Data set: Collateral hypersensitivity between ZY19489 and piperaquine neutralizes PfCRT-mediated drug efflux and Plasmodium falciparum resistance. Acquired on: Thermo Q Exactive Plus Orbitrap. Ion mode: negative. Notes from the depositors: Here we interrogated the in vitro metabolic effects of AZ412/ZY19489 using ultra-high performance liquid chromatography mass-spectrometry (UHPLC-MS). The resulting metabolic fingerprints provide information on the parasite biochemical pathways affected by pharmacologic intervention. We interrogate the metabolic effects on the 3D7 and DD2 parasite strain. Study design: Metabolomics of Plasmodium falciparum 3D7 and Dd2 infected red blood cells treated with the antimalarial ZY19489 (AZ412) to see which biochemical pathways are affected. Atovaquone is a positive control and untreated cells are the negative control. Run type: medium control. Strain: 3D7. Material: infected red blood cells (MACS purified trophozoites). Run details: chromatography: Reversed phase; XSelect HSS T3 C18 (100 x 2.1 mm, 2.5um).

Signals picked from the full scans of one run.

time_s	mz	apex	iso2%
1131	282.148	4.8e5	32
1131	473.324	1.1e5	-
1131	447.337	8.4e4	-
1131	329.282	8.2e4	-
1131	389.295	8.1e4	-
1131	636.497	7.0e4	-
1131	358.205	6.6e4	-
1131	360.182	6.3e4	-
1131	292.177	2.0e5	-
1131	429.326	1.9e5	34
1131	353.318	1.3e5	-
1131	386.329	1.0e5	-
1132	453.371	5.3e5	-
1132	252.161	4.3e5	-
1132	393.350	2.6e5	-
1132	580.471	2.1e5	-
1132	279.149	1.2e5	-
1132	366.193	1.1e5	-
1132	346.186	7.2e5	-
1132	345.189	3.5e5	-
1132	322.164	2.7e5	-
1132	487.340	2.2e5	-
1132	481.329	1.8e5	-
1132	467.314	1.2e5	-
1132	521.361	1.0e5	-
1132	539.371	1.0e5	-
1132	298.120	7.6e4	-
1132	536.371	6.8e4	-
1132	484.340	6.8e4	-
1132	438.107	6.6e4	-
1132	336.150	6.5e4	-
1132	254.213	6.4e4	-
1133	310.203	7.2e5	-
1133	451.355	5.7e5	-
1133	325.214	2.8e5	-
1133	341.986	2.0e5	-
1133	310.167	1.5e5	-
1133	537.356	1.5e5	-
1133	357.277	1.5e5	-
1133	280.156	1.3e5	-
1133	523.376	1.3e5	-
1133	543.366	7.8e4	-
1134	341.209	3.2e5	-
1134	350.234	1.9e5	-
1134	427.311	9.5e4	-
1134	276.138	7.2e4	-
1134	416.228	6.9e4	-
1134	430.204	6.5e4	-
1134	298.276	7.7e5	-
1134	314.154	1.8e5	-
1134	392.209	1.6e5	-
1134	360.294	1.0e5	-
1135	338.198	6.8e5	-
1135	402.212	5.0e5	-
1135	352.190	1.5e5	-
1135	388.227	1.2e5	-
1135	317.165	9.0e4	-
1135	278.177	7.6e5	-
1135	293.165	2.6e5	-
1135	401.216	2.5e5	-
1135	412.271	1.8e5	-
1135	281.188	1.8e5	-
1135	340.233	9.1e4	-
1135	483.381	7.4e4	-
1135	315.186	7.4e4	-
1135	322.900	6.8e4	-
1136	318.905	5.1e5	50
1136	316.908	4.0e5	-
1136	397.308	2.3e5	-
1136	388.271	1.1e5	-
1136	352.250	9.5e4	-
1136	295.162	8.8e4	-
1136	289.166	7.8e4	-
1136	357.313	6.8e4	-
1137	328.287	6.7e5	-
1137	420.277	1.2e5	-
1137	481.402	1.2e5	-
1137	301.214	3.3e5	-
1137	370.224	3.0e5	-
1137	382.308	1.7e5	30
1137	383.293	1.3e5	-
1137	277.169	1.3e5	-
1137	277.193	9.5e4	-
1137	422.292	8.8e4	-
1138	367.297	5.9e5	-
1138	328.177	1.6e5	-
1138	429.298	1.6e5	-
1138	441.334	1.3e5	-
1138	305.174	1.2e5	-
1138	409.345	8.8e4	-
1138	437.303	8.4e4	-
1138	452.303	8.3e4	-
1138	307.180	7.7e4	-
1138	523.413	7.2e4	-
1138	353.050	6.9e4	-
1138	354.266	6.6e4	-
1138	453.335	6.5e4	-
1138	309.255	6.2e4	-
1138	299.235	2.8e5	-
1138	303.193	2.2e5	-
